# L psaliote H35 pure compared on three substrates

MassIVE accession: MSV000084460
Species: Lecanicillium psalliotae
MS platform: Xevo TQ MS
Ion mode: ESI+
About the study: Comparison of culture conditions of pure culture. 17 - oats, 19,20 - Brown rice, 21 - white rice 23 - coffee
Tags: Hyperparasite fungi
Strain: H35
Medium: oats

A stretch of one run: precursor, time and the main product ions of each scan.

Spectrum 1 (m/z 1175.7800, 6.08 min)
575.3051, int 100 / 803.4374, int 80 / 576.3062, int 27 / 1175.7853, int 26 / 1173.6763, int 25 / 989.5621, int 25 / 1115.6716, int 23 / 971.5511, int 18 / 623.3731, int 16 / 804.4400, int 16 / 1116.6714, int 13

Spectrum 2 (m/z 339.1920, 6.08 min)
301.0761, int 100 / 321.2219, int 76 / 303.2107, int 22 / 227.1437, int 19 / 322.2247, int 19 / 245.1592, int 19 / 95.0849, int 18 / 213.1282, int 12 / 145.1032, int 11 / 293.2226, int 11 / 302.0782, int 10 / 96.0879, int 9 / 297.1816, int 9 / 162.1353, int 8 / 231.1350, int 8 / 261.1629, int 8 / 209.1335, int 8 / 105.0714, int 7 / 299.1125, int 7 / 297.2257, int 7 / 284.1704, int 7 / 256.2725, int 7

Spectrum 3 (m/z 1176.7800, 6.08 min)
575.3049, int 100 / 803.4434, int 49 / 1115.6705, int 26 / 804.4440, int 22 / 971.5562, int 19 / 989.5812, int 18 / 990.5801, int 14 / 1176.7972, int 14 / 371.1718, int 13 / 623.3865, int 12 / 1174.7052, int 11 / 1116.6748, int 11 / 576.3077, int 9

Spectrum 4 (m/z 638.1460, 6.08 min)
638.1488, int 100 / 603.3461, int 24 / 521.0684, int 19 / 577.1278, int 12 / 595.1414, int 10 / 621.3508, int 8 / 522.0682, int 6 / 604.3485, int 6 / 578.1345, int 5 / 620.3765, int 5 / 596.1462, int 3 / 282.2792, int 3 / 278.9952, int 3 / 240.1574, int 3 / 622.3603, int 3 / 605.3514, int 3 / 319.0695, int 2 / 620.3325, int 2 / 620.1316, int 2 / 621.3829, int 2 / 293.2094, int 2 / 636.3856, int 2

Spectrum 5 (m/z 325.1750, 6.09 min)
285.0992, int 100 / 268.9755, int 68 / 283.0487, int 60 / 243.8850, int 52 / 307.2072, int 51 / 266.9942, int 44 / 245.1518, int 22 / 286.1160, int 21 / 283.2802, int 19 / 285.1868, int 18 / 286.1037, int 17 / 215.8897, int 16 / 301.0617, int 16 / 245.8824, int 16 / 98.9650, int 15 / 247.1706, int 15 / 284.0448, int 14 / 307.2435, int 12 / 133.1015, int 12 / 285.0504, int 12 / 309.2180, int 12 / 247.1471, int 11

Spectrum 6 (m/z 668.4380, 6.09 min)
668.4456, int 100 / 373.1682, int 16 / 650.3931, int 12 / 373.1925, int 12 / 666.4982, int 10 / 371.1688, int 9 / 425.2346, int 9 / 652.3828, int 8 / 626.3993, int 8 / 444.7527, int 8 / 391.3001, int 8 / 375.3113, int 7 / 638.4011, int 7 / 500.3912, int 7 / 624.3563, int 6 / 649.4256, int 6 / 245.2176, int 6 / 611.4233, int 6 / 628.3839, int 6 / 589.9394, int 6 / 441.1972, int 6 / 375.1925, int 6

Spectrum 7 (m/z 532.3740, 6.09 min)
277.2721, int 100 / 276.2687, int 93 / 491.3145, int 21 / 259.2419, int 14 / 260.2453, int 12 / 278.2736, int 11 / 530.4932, int 10 / 492.3172, int 8

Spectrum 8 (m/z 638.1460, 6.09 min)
603.3495, int 100 / 604.3394, int 53 / 638.1381, int 50 / 300.2892, int 27 / 621.3809, int 20 / 622.3641, int 19 / 636.4512, int 17 / 621.3566, int 16 / 376.3007, int 15 / 636.5975, int 15 / 599.3118, int 15 / 577.1207, int 15 / 460.9581, int 14 / 604.3674, int 14 / 213.0631, int 14 / 248.0927, int 14 / 619.3771, int 13 / 221.0856, int 13 / 503.2893, int 13 / 301.2843, int 13

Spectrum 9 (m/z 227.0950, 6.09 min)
209.1335, int 100 / 187.1117, int 83 / 148.0840, int 82 / 185.0138, int 78 / 171.1171, int 71 / 172.0772, int 70 / 185.1314, int 68 / 171.0791, int 59 / 148.9905, int 59 / 211.1135, int 56 / 185.0995, int 55 / 148.9078, int 54 / 211.1512, int 53 / 99.9710, int 47 / 212.1163, int 45 / 100.9682, int 44 / 199.1485, int 40 / 155.0813, int 37 / 143.0844, int 37 / 182.1068, int 37 / 199.1208, int 36 / 186.9988, int 35

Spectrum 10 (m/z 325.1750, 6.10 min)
285.1015, int 100 / 283.0494, int 90 / 267.0015, int 72 / 268.9792, int 65 / 285.1818, int 42 / 284.0439, int 41 / 215.8910, int 36 / 243.8768, int 32 / 243.8884, int 30 / 283.2884, int 25 / 309.0751, int 19 / 217.8819, int 19 / 267.9999, int 19 / 98.9616, int 18 / 285.0255, int 17 / 283.1711, int 16 / 285.0580, int 15 / 241.0514, int 14 / 286.1035, int 13 / 289.1955, int 12 / 169.0964, int 11 / 202.8567, int 11

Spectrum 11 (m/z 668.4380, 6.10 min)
373.1827, int 100 / 276.0476, int 58 / 312.2897, int 54 / 375.3142, int 50 / 109.0566, int 48 / 275.0590, int 47 / 621.4787, int 45 / 626.3763, int 44 / 290.1567, int 43 / 371.1562, int 43 / 556.2999, int 42 / 611.4327, int 42 / 631.4427, int 41 / 492.3071, int 39 / 479.3514, int 39 / 362.2100, int 38 / 635.3582, int 38 / 371.1833, int 36 / 276.0893, int 35 / 653.3741, int 35

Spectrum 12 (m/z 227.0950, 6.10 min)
213.1275, int 100 / 209.1382, int 96 / 99.9701, int 93 / 157.1014, int 79 / 171.1188, int 61 / 185.1351, int 50 / 101.9638, int 49 / 183.1206, int 48 / 100.9564, int 44 / 144.0863, int 43 / 98.9628, int 42 / 212.1090, int 40 / 199.1476, int 38 / 209.0944, int 37 / 107.0512, int 35 / 145.9599, int 35 / 187.1155, int 32 / 171.0835, int 30 / 185.0983, int 29 / 183.0804, int 28 / 186.0530, int 28 / 173.0840, int 27

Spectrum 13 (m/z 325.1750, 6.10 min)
285.1013, int 100 / 283.0547, int 74 / 243.8838, int 56 / 266.9998, int 52 / 268.9765, int 45 / 283.2805, int 36 / 245.8783, int 34 / 215.8879, int 28 / 309.0690, int 22 / 285.1816, int 18 / 286.1076, int 17 / 269.9812, int 15 / 200.0652, int 14 / 284.0403, int 13 / 268.9986, int 13 / 217.8861, int 13 / 137.0583, int 11 / 267.9886, int 11 / 246.8770, int 9 / 98.9628, int 9 / 268.0064, int 9 / 223.0389, int 9

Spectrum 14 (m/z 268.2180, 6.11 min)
251.1804, int 100 / 211.1158, int 59 / 231.1393, int 50 / 211.1514, int 46 / 249.1647, int 45 / 253.1953, int 44 / 195.1136, int 44 / 185.1371, int 40 / 221.1347, int 39 / 235.1433, int 37 / 158.1574, int 35 / 237.1248, int 35 / 254.1623, int 34 / 199.1489, int 33 / 209.1318, int 33 / 159.1166, int 31 / 237.1523, int 30 / 216.1189, int 29 / 133.1003, int 29 / 186.1499, int 29 / 209.0272, int 28 / 145.1033, int 28

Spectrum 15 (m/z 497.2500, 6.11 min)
480.3674, int 100 / 236.1483, int 85 / 481.3737, int 33 / 482.3772, int 18

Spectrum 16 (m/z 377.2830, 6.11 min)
339.2496, int 100 / 293.2268, int 50 / 251.1782, int 36 / 183.1157, int 30 / 307.2433, int 22 / 253.1941, int 18 / 294.2269, int 17 / 269.2233, int 14 / 199.1484, int 14 / 252.1835, int 13 / 338.2493, int 12 / 223.1487, int 12 / 297.2585, int 11 / 211.1469, int 10 / 340.2532, int 9 / 237.1620, int 9 / 283.2417, int 9 / 183.1258, int 8 / 225.1685, int 8 / 213.1629, int 8 / 250.1693, int 7 / 197.1335, int 7

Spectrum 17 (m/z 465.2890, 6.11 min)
339.2487, int 100 / 340.2528, int 15 / 338.2510, int 8 / 337.2752, int 4

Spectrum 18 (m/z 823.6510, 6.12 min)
622.4341, int 100 / 624.4313, int 48 / 594.4722, int 41 / 594.9706, int 27 / 595.4712, int 24 / 604.4211, int 23 / 276.2659, int 23 / 623.4283, int 19 / 595.9732, int 17 / 548.5062, int 16 / 623.4512, int 15 / 625.4304, int 14 / 530.4889, int 12 / 605.4209, int 11 / 595.4935, int 11 / 149.1324, int 9 / 626.4298, int 9 / 549.5018, int 8 / 442.2423, int 7 / 606.4144, int 6 / 596.4774, int 6 / 354.1930, int 5

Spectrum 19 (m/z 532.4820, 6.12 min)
277.2720, int 100 / 276.2693, int 83 / 262.2533, int 37 / 259.2428, int 14 / 260.2458, int 13 / 278.2747, int 13 / 491.3154, int 11 / 493.2914, int 9 / 263.2530, int 5 / 492.3160, int 4

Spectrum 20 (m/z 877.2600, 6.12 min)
594.4735, int 100 / 622.4268, int 91 / 276.2693, int 80 / 595.4722, int 57 / 594.9756, int 56 / 623.4371, int 54 / 604.4201, int 45 / 624.4372, int 44 / 595.9757, int 40 / 548.5022, int 40 / 530.4967, int 35 / 622.4517, int 29 / 624.4175, int 22 / 531.4918, int 22 / 277.2673, int 18 / 549.5035, int 14 / 605.4269, int 13 / 272.2567, int 12 / 606.4246, int 11 / 442.2599, int 11 / 625.4241, int 10 / 368.3133, int 10

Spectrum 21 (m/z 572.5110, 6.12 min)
444.3354, int 100 / 283.2610, int 46 / 284.2661, int 9 / 531.2325, int 8 / 529.2262, int 7 / 142.0816, int 7 / 531.2552, int 5 / 310.1165, int 5 / 553.3215, int 5 / 371.2355, int 5 / 553.3484, int 5 / 536.4976, int 4 / 298.1447, int 4 / 535.3863, int 4

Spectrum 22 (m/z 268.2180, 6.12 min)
158.1541, int 100 / 249.1667, int 23 / 209.1298, int 21 / 251.1806, int 16 / 227.1813, int 12 / 227.1369, int 11 / 211.1086, int 11 / 252.1579, int 11 / 169.0968, int 10 / 183.1176, int 10 / 159.1628, int 10 / 107.0829, int 9 / 71.0873, int 9 / 268.2177, int 9 / 157.0368, int 9 / 223.1483, int 9 / 238.1063, int 8 / 238.1694, int 8 / 253.1263, int 7 / 195.1178, int 7 / 187.1496, int 7 / 225.1028, int 7

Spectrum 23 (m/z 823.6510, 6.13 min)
622.4327, int 100 / 594.9741, int 52 / 623.4444, int 44 / 624.4236, int 39 / 594.4747, int 35 / 276.2692, int 27 / 595.4663, int 26 / 548.4988, int 22 / 595.4960, int 19 / 595.9763, int 17 / 315.2239, int 13 / 604.4266, int 9 / 605.4224, int 9 / 626.4140, int 9 / 625.4410, int 9 / 574.4165, int 9 / 549.4974, int 8 / 540.8717, int 8 / 149.1309, int 7 / 245.1517, int 7 / 354.1949, int 7 / 145.0979, int 7

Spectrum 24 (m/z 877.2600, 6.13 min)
594.4763, int 100 / 594.9744, int 86 / 622.4349, int 83 / 595.4752, int 82 / 548.5001, int 63 / 276.2690, int 62 / 595.9756, int 52 / 604.4252, int 48 / 623.4432, int 47 / 530.4908, int 46 / 624.4335, int 41 / 606.4170, int 37 / 549.5085, int 26 / 277.2688, int 22 / 625.4299, int 21 / 531.4963, int 19 / 605.4225, int 18 / 368.2089, int 17 / 294.2894, int 14 / 574.4153, int 12 / 596.9709, int 11 / 607.4185, int 11

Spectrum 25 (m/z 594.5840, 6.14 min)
276.2704, int 100 / 235.0947, int 93 / 197.0811, int 35 / 530.4944, int 35 / 221.1299, int 34 / 184.1687, int 28 / 548.4979, int 27 / 277.2718, int 27 / 442.2478, int 21 / 574.4097, int 20 / 272.2606, int 18 / 259.2401, int 18 / 531.4918, int 17 / 277.1407, int 14 / 275.1271, int 14 / 426.2415, int 13 / 569.4105, int 13 / 368.3152, int 13 / 432.2975, int 10 / 575.4261, int 10 / 329.1756, int 9 / 553.3051, int 9

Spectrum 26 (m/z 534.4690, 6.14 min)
262.2525, int 100 / 493.2896, int 23 / 263.2593, int 19 / 492.3159, int 16 / 495.3109, int 12 / 280.2622, int 9 / 493.3231, int 8 / 263.2474, int 7 / 477.2979, int 6 / 94.0643, int 5 / 496.3100, int 5 / 277.2727, int 4 / 279.1744, int 4 / 278.2707, int 4

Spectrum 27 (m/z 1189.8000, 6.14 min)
623.4287, int 100 / 622.4326, int 99 / 624.4395, int 75 / 1187.6875, int 55 / 625.4373, int 54 / 604.4302, int 42 / 671.3709, int 35 / 575.2977, int 34 / 606.4281, int 32 / 623.4520, int 28 / 605.4313, int 27 / 606.4048, int 24 / 575.4146, int 23 / 1129.6769, int 22 / 1169.0509, int 22 / 574.2886, int 21 / 915.3595, int 19 / 900.2139, int 18 / 72.0831, int 18 / 607.4198, int 17 / 1074.5786, int 17 / 442.2571, int 16

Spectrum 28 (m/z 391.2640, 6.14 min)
373.2883, int 100 / 265.1595, int 90 / 374.2918, int 89 / 267.1743, int 78 / 269.1872, int 69 / 213.1644, int 68 / 171.0822, int 66 / 249.1588, int 62 / 235.1457, int 56 / 293.1926, int 51 / 268.1862, int 50 / 363.3018, int 48 / 223.1486, int 47 / 321.2276, int 40 / 266.1599, int 40 / 359.2657, int 39 / 173.0975, int 37 / 353.2685, int 35 / 375.2946, int 33 / 376.3192, int 33 / 171.1178, int 33 / 333.2610, int 33

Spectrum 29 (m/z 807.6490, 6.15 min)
622.4352, int 100 / 184.0728, int 81 / 595.4783, int 74 / 276.2704, int 63 / 594.4752, int 63 / 656.3383, int 56 / 548.5020, int 53 / 790.4326, int 51 / 604.4199, int 49 / 606.4117, int 46 / 805.5689, int 43 / 605.4343, int 39 / 807.6402, int 37 / 238.1192, int 35 / 588.8002, int 35 / 595.9715, int 34 / 382.1566, int 33 / 548.5224, int 33 / 439.2164, int 32 / 624.4283, int 32 / 377.3076, int 32 / 686.3353, int 31

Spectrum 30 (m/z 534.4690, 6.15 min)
262.2551, int 100 / 492.3163, int 53 / 493.2939, int 28 / 493.3306, int 21 / 280.2631, int 15 / 495.3041, int 15 / 279.1749, int 13 / 263.2552, int 12 / 277.2713, int 8 / 278.2802, int 7 / 495.3373, int 6 / 496.3083, int 6 / 276.2655, int 6 / 477.3049, int 6 / 494.3152, int 6 / 491.3209, int 5

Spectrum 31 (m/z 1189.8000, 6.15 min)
624.4268, int 100 / 623.4399, int 76 / 573.2935, int 49 / 625.4212, int 47 / 622.4411, int 41 / 604.4200, int 39 / 989.5590, int 34 / 803.4307, int 29 / 606.4192, int 29 / 575.3120, int 26 / 605.4222, int 25 / 990.5887, int 22 / 622.4124, int 22 / 444.2525, int 17 / 1182.8291, int 17 / 202.0356, int 15 / 1187.7100, int 15 / 607.4265, int 14 / 186.0016, int 14 / 606.3644, int 13 / 576.4171, int 13 / 506.3307, int 13

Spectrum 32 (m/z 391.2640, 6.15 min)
268.1810, int 100 / 377.3186, int 92 / 267.1737, int 52 / 373.2878, int 45 / 375.3031, int 39 / 213.1658, int 31 / 173.0974, int 30 / 269.1895, int 26 / 269.2258, int 25 / 201.1280, int 22 / 249.1629, int 20 / 157.0964, int 19 / 308.2146, int 18 / 177.1710, int 18 / 335.2724, int 17 / 265.1600, int 17 / 293.2232, int 16 / 251.1353, int 15 / 227.1357, int 14 / 69.0736, int 14 / 321.2213, int 14 / 266.1695, int 14

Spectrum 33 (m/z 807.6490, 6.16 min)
184.0753, int 100 / 594.9856, int 53 / 807.6477, int 45 / 723.3859, int 43 / 748.4706, int 43 / 471.2375, int 32 / 622.4772, int 32 / 605.4073, int 30 / 595.9552, int 28 / 747.4413, int 27 / 775.3610, int 26 / 377.3204, int 25 / 790.5824, int 25 / 791.5515, int 24 / 261.1208, int 23 / 236.1552, int 23 / 358.1548, int 22 / 472.1371, int 20 / 432.2618, int 20 / 777.5463, int 20 / 790.5464, int 20 / 439.0809, int 18

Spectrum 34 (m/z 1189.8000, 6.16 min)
622.4310, int 100 / 624.4190, int 81 / 623.4388, int 77 / 625.4404, int 52 / 605.4122, int 39 / 368.2061, int 35 / 624.4512, int 33 / 606.4019, int 31 / 354.1933, int 29 / 370.2010, int 28 / 606.4354, int 28 / 608.4199, int 24 / 548.5085, int 21 / 605.3172, int 20 / 762.6038, int 19 / 626.4479, int 19 / 442.2494, int 18 / 575.3148, int 18 / 574.4198, int 15 / 604.4203, int 15 / 573.2894, int 12 / 607.4308, int 12

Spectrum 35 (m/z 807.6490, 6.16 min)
184.0726, int 100 / 747.4918, int 43 / 807.6459, int 39 / 745.4484, int 38 / 789.4855, int 38 / 527.3834, int 38 / 234.0557, int 34 / 432.2297, int 31 / 790.3258, int 30 / 623.4855, int 30 / 431.2473, int 29 / 416.0760, int 28 / 768.3979, int 26 / 605.3140, int 24 / 687.6420, int 24 / 665.4495, int 23 / 587.3796, int 23 / 658.5009, int 23 / 350.1176, int 21 / 413.0758, int 20 / 502.4227, int 20 / 551.3597, int 20

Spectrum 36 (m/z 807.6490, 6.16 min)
184.0761, int 100 / 807.6519, int 51 / 184.0670, int 43 / 449.2773, int 36 / 788.4442, int 30 / 366.1816, int 26 / 760.5387, int 25 / 756.3894, int 24 / 623.4789, int 24 / 352.0416, int 22 / 747.5501, int 22 / 566.3703, int 22 / 337.2732, int 22 / 149.1306, int 21 / 430.1051, int 20 / 110.1053, int 20 / 622.3459, int 20 / 649.1245, int 19 / 775.3248, int 19 / 622.4323, int 18 / 104.1030, int 18 / 775.5166, int 18

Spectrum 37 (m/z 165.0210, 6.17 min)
153.0692, int 100 / 152.0617, int 66 / 127.0551, int 57 / 154.0762, int 21 / 145.0653, int 19

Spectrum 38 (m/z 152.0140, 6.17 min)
129.0711, int 100 / 115.0534, int 83

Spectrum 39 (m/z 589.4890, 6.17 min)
588.4976, int 100 / 589.5006, int 51 / 589.4285, int 39 / 588.7027, int 2 / 588.8235, int 1 / 589.7009, int 1 / 588.5705, int 1 / 589.1581, int 1

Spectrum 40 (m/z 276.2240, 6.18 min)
201.0451, int 100 / 223.1471, int 45 / 259.2413, int 44 / 195.1154, int 26 / 108.0819, int 21

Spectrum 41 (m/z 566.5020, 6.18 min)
276.2682, int 100 / 548.5045, int 50 / 277.2716, int 23 / 549.5092, int 19 / 259.2430, int 10 / 294.2776, int 7 / 340.2846, int 5 / 528.3462, int 5 / 525.3129, int 4 / 194.1897, int 4

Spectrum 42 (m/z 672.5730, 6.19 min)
672.5718, int 100 / 672.7912, int 2 / 672.9191, int 1 / 672.6500, int 1

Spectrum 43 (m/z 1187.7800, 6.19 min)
575.3043, int 100 / 573.2899, int 91 / 803.4407, int 82 / 801.4222, int 42 / 1073.5878, int 36 / 985.5711, int 31 / 622.4343, int 27 / 637.4020, int 25 / 989.5641, int 24 / 987.5462, int 23 / 574.2952, int 23 / 1129.6724, int 21 / 802.4242, int 16 / 637.3787, int 16 / 804.4279, int 16 / 604.4261, int 15 / 624.4357, int 15 / 986.5719, int 15 / 623.4352, int 14 / 577.3738, int 12 / 1074.5944, int 11 / 805.5056, int 10

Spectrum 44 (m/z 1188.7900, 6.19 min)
575.3037, int 100 / 803.4393, int 73 / 573.2865, int 69 / 801.4236, int 44 / 637.3902, int 31 / 985.5598, int 30 / 804.4471, int 25 / 622.4377, int 25 / 989.5543, int 24 / 371.1648, int 21 / 576.3077, int 21 / 1188.7734, int 20 / 802.4177, int 20 / 638.3950, int 17 / 624.4398, int 16 / 1073.5895, int 16 / 1129.6699, int 14 / 987.5575, int 13 / 1127.6781, int 12 / 574.2902, int 11 / 604.4232, int 10 / 1074.5853, int 10

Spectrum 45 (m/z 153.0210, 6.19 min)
115.0542, int 100 / 129.0712, int 83 / 141.0695, int 81 / 151.0532, int 74 / 142.0790, int 47 / 128.0611, int 44

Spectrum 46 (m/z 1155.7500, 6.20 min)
588.4946, int 100 / 589.4980, int 97 / 573.2886, int 46 / 987.5469, int 42 / 575.3005, int 26 / 989.5598, int 20 / 988.5618, int 20 / 801.4292, int 19 / 1041.5515, int 15 / 803.4409, int 15 / 953.5497, int 15 / 1042.5603, int 11 / 590.5042, int 10 / 990.5585, int 8 / 574.2899, int 8 / 605.3668, int 5 / 1095.6471, int 5

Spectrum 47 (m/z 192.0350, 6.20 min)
151.0545, int 100 / 180.0929, int 48 / 165.0713, int 46 / 179.0854, int 42 / 178.0773, int 19 / 167.0876, int 15 / 152.0580, int 14 / 181.0998, int 13 / 153.0690, int 10 / 169.0641, int 9 / 166.0740, int 6 / 167.0780, int 4

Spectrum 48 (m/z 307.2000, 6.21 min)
270.2792, int 100 / 183.1161, int 10 / 197.1328, int 9 / 225.1621, int 8 / 251.1781, int 6 / 239.1774, int 5 / 171.1165, int 4 / 213.1635, int 4 / 211.1496, int 4

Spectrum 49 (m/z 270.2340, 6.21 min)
185.1324, int 100 / 102.0931, int 80 / 199.1470, int 71 / 159.1170, int 42 / 200.1506, int 41

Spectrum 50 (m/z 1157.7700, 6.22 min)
594.4798, int 100 / 989.5684, int 55 / 622.4378, int 53 / 594.9744, int 26 / 575.3091, int 18 / 589.5095, int 18 / 803.4259, int 18 / 605.3569, int 17 / 990.5753, int 17 / 1097.6461, int 15 / 577.3013, int 14 / 604.4163, int 12 / 588.5062, int 12 / 276.2716, int 11 / 589.4816, int 11 / 576.3052, int 10 / 953.5281, int 9 / 548.4935, int 9 / 590.5033, int 9 / 803.4482, int 8 / 1097.7021, int 8 / 530.4916, int 8

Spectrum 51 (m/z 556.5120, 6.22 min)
538.5203, int 100 / 300.2894, int 89 / 282.2788, int 37 / 264.2668, int 33 / 276.2678, int 32 / 539.5201, int 31 / 318.3002, int 25 / 283.2803, int 18 / 520.5091, int 16 / 265.2690, int 14 / 400.3074, int 10 / 301.2891, int 9 / 504.4934, int 8 / 411.3741, int 8 / 301.3017, int 7 / 319.2969, int 6 / 145.0943, int 5 / 81.0700, int 5 / 407.0381, int 5 / 539.4896, int 5 / 266.2848, int 5 / 527.4879, int 5

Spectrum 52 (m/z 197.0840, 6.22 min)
182.1087, int 100 / 181.0998, int 74 / 169.1032, int 73 / 155.0857, int 41 / 143.0834, int 35 / 157.0999, int 29 / 171.1182, int 21 / 167.0842, int 19 / 183.1146, int 19 / 166.0736, int 15 / 156.0948, int 15 / 168.0898, int 13 / 170.1040, int 12 / 158.1042, int 9 / 154.0771, int 9 / 179.0827, int 7 / 142.0813, int 7 / 184.1293, int 6 / 141.0749, int 6 / 131.0882, int 6 / 153.0702, int 5 / 115.9657, int 5

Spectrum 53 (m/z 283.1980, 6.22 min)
199.1465, int 100 / 213.1621, int 79 / 227.1819, int 67 / 241.1945, int 58 / 121.1002, int 39 / 187.1502, int 39

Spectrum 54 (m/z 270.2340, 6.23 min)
199.1505, int 100 / 185.1313, int 63 / 251.1783, int 21 / 183.1150, int 19 / 200.1512, int 18 / 143.0863, int 18 / 93.0636, int 16

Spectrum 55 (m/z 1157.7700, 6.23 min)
589.5014, int 100 / 594.4763, int 70 / 622.4359, int 27 / 590.4958, int 26 / 594.9685, int 25 / 276.2714, int 16 / 575.3082, int 15 / 588.4777, int 15 / 989.5649, int 14 / 590.5195, int 14 / 620.4200, int 11 / 588.5013, int 11 / 572.5175, int 11 / 604.4216, int 10 / 591.4977, int 9 / 592.5108, int 8 / 804.4420, int 8 / 548.4933, int 8 / 530.4953, int 7 / 535.8588, int 6 / 573.5195, int 6 / 991.5702, int 6

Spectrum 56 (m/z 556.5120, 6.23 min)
538.5164, int 100 / 300.2897, int 95 / 282.2798, int 69 / 266.2838, int 46 / 539.5202, int 34 / 301.2854, int 25 / 520.5084, int 24 / 318.3029, int 23 / 276.2763, int 22 / 265.2597, int 19 / 264.2664, int 17 / 276.2600, int 17 / 267.2831, int 14 / 527.4972, int 13 / 133.0872, int 12 / 411.3801, int 12 / 428.3693, int 11 / 497.3224, int 10 / 371.2203, int 9 / 256.2585, int 8 / 284.3031, int 8 / 268.2180, int 8

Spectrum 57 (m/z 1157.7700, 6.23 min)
589.4911, int 100 / 590.5056, int 81 / 594.4762, int 77 / 588.4997, int 58 / 589.5163, int 47 / 594.9736, int 46 / 622.4205, int 46 / 622.4415, int 39 / 591.5068, int 32 / 548.5078, int 27 / 588.5356, int 26 / 989.5712, int 24 / 592.5174, int 23 / 530.4988, int 23 / 593.9795, int 22 / 272.2559, int 20 / 352.1711, int 19 / 276.2769, int 15 / 574.4288, int 15 / 588.4745, int 14 / 575.3045, int 14 / 259.2491, int 14

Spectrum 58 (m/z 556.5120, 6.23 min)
300.2922, int 100 / 538.5190, int 79 / 266.2857, int 70 / 282.2789, int 42 / 264.2679, int 37 / 539.5156, int 37 / 318.3047, int 27 / 276.2623, int 14 / 520.5154, int 13 / 318.2931, int 12 / 398.3057, int 11 / 267.2887, int 11 / 537.4838, int 11 / 265.2560, int 10 / 284.2883, int 9 / 283.2750, int 9 / 540.5219, int 9 / 512.3926, int 8 / 284.3036, int 8 / 277.2837, int 8 / 294.2242, int 8 / 527.5049, int 7

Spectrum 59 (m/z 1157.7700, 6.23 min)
589.5031, int 100 / 590.5079, int 59 / 622.4368, int 50 / 594.4701, int 39 / 588.4936, int 37 / 594.9698, int 20 / 548.4984, int 17 / 591.5101, int 15 / 530.4894, int 11 / 276.2667, int 9 / 593.5121, int 8 / 604.4395, int 8 / 989.5648, int 7 / 719.5511, int 7 / 1114.6571, int 6 / 368.3095, int 5 / 574.5367, int 5 / 272.2552, int 5 / 595.4708, int 5 / 563.3182, int 5 / 591.9238, int 5 / 990.5790, int 5

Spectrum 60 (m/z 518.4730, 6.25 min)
262.2529, int 100 / 263.2550, int 29 / 479.3098, int 24 / 264.2720, int 17 / 247.2412, int 17 / 280.2654, int 16 / 477.3086, int 8 / 478.3010, int 7 / 477.2771, int 6 / 338.3045, int 6 / 149.1347, int 6 / 184.0723, int 6 / 500.2755, int 5 / 479.2691, int 5 / 121.1012, int 5 / 272.2593, int 5 / 480.3186, int 5 / 265.2697, int 5 / 248.2473, int 4 / 135.1176, int 4 / 481.3236, int 4
